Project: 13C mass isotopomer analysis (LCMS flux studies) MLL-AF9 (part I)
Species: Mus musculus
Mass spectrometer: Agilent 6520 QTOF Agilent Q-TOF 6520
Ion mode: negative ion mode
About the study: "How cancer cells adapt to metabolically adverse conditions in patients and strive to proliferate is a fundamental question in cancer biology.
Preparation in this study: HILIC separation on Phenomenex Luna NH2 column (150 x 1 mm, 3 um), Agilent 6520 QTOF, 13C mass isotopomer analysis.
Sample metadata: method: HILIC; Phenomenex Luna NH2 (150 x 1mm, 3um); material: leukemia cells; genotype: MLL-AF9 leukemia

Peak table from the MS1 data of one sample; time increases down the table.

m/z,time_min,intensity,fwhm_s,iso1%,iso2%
724.592,1.82,1.6e3,15,-,-
401.200,1.82,1.4e3,10,-,-
344.171,1.82,1.3e3,5,-,-
649.125,1.82,1.2e3,16,-,-
343.169,1.84,4.1e3,15,21,-
345.180,1.84,3.7e3,18,-,-
447.194,1.84,3.4e3,14,-,-
424.142,1.84,3.3e3,17,-,-
585.341,1.84,2.9e3,12,57,-
662.554,1.84,2.5e3,5,-,-
361.259,1.84,2.3e3,13,-,-
225.025,1.84,2.2e3,14,-,-
487.363,1.84,1.4e3,7,-,-
376.271,1.84,1.3e3,11,-,-
167.038,1.84,1.3e3,15,-,-
468.313,1.85,4.5e3,19,-,-
427.301,1.85,4.4e3,12,-,-
531.302,1.85,4.0e3,14,-,-
392.280,1.85,4.0e3,13,-,-
607.287,1.85,3.3e3,16,-,-
451.317,1.85,3.2e3,21,-,-
621.319,1.85,2.1e3,16,-,-
572.315,1.85,2.1e3,14,50,-
528.288,1.85,2.0e3,16,-,-
502.269,1.85,1.9e3,15,-,-
459.329,1.85,1.8e3,9,-,-
571.314,1.85,1.7e3,13,-,-
371.277,1.85,1.7e3,13,-,-
399.300,1.85,1.5e3,11,-,-
465.301,1.87,4.1e3,31,-,-
375.278,1.87,3.9e3,24,-,-
519.108,1.87,3.6e3,19,-,-
558.325,1.87,3.2e3,12,38,-
461.332,1.87,3.0e3,8,-,-
91.022,1.87,2.6e3,11,-,-
573.109,1.87,2.2e3,16,-,-
373.295,1.87,2.0e3,17,-,-
648.127,1.87,1.7e3,16,-,-
609.287,1.87,1.7e3,14,-,-
578.333,1.87,1.6e3,6,-,-
572.111,1.87,1.5e3,16,-,-
437.137,1.87,1.3e3,17,-,-
411.266,1.89,5.6e3,13,30,-
532.298,1.89,4.2e3,13,39,-
463.324,1.89,3.4e3,18,40,-
426.333,1.89,3.4e3,5,-,-
387.274,1.89,2.9e3,14,-,-
369.246,1.89,2.3e3,25,-,-
580.351,1.89,2.1e3,11,57,-
521.107,1.89,2.1e3,16,38,-
466.314,1.89,1.9e3,6,-,-
256.058,1.89,1.8e3,17,-,-
385.259,1.89,1.6e3,7,-,-
363.229,1.89,1.5e3,12,-,-
452.303,1.89,1.5e3,11,-,-
443.235,1.89,1.4e3,11,-,-
279.231,1.89,1.4e3,23,-,-
556.316,1.90,4.3e3,12,42,-
720.149,1.90,3.2e3,15,-,-
297.046,1.90,2.9e3,15,-,-
438.295,1.90,2.4e3,8,-,-
398.285,1.90,2.4e3,7,-,-
281.247,1.90,2.1e3,17,-,-
533.123,1.90,1.7e3,17,-,-
429.303,1.90,1.6e3,7,-,-
776.560,1.90,1.5e3,16,-,-
518.315,1.90,1.4e3,6,-,-
820.616,1.92,3.8e3,11,-,-
516.317,1.92,3.4e3,7,-,-
742.539,1.92,3.4e3,15,-,-
480.311,1.92,2.9e3,9,-,-
219.174,1.92,2.7e3,19,-,-
542.333,1.92,1.8e3,12,-,-
579.349,1.92,1.6e3,10,-,-
560.336,1.92,1.3e3,9,-,-
149.009,1.94,4.4e3,17,-,-
224.028,1.94,3.2e3,17,-,-
61.018,1.94,2.7e3,21,-,-
743.532,1.94,1.7e3,19,-,-
515.283,1.95,3.6e3,14,-,-
768.553,1.95,2.8e3,18,55,-
724.486,1.95,2.2e3,12,59,-
515.338,1.95,2.2e3,16,-,-
793.168,1.97,5.7e3,16,-,-
806.591,1.97,4.2e3,18,53,-
401.322,1.97,3.6e3,20,-,-
780.573,1.97,2.7e3,20,61,-
871.692,1.97,2.3e3,10,-,-
466.307,1.97,1.5e3,18,-,-
435.289,1.99,5.6e3,13,-,-
539.323,1.99,4.0e3,8,-,-
873.702,1.99,3.1e3,14,68,-
729.420,1.99,2.9e3,12,47,29
830.618,1.99,2.9e3,12,51,61
778.576,1.99,2.2e3,15,48,-
794.293,1.99,2.1e3,7,-,-
804.600,1.99,1.7e3,12,51,-
756.571,1.99,1.7e3,22,-,-
474.377,1.99,1.6e3,12,-,-
511.358,1.99,1.5e3,19,-,-
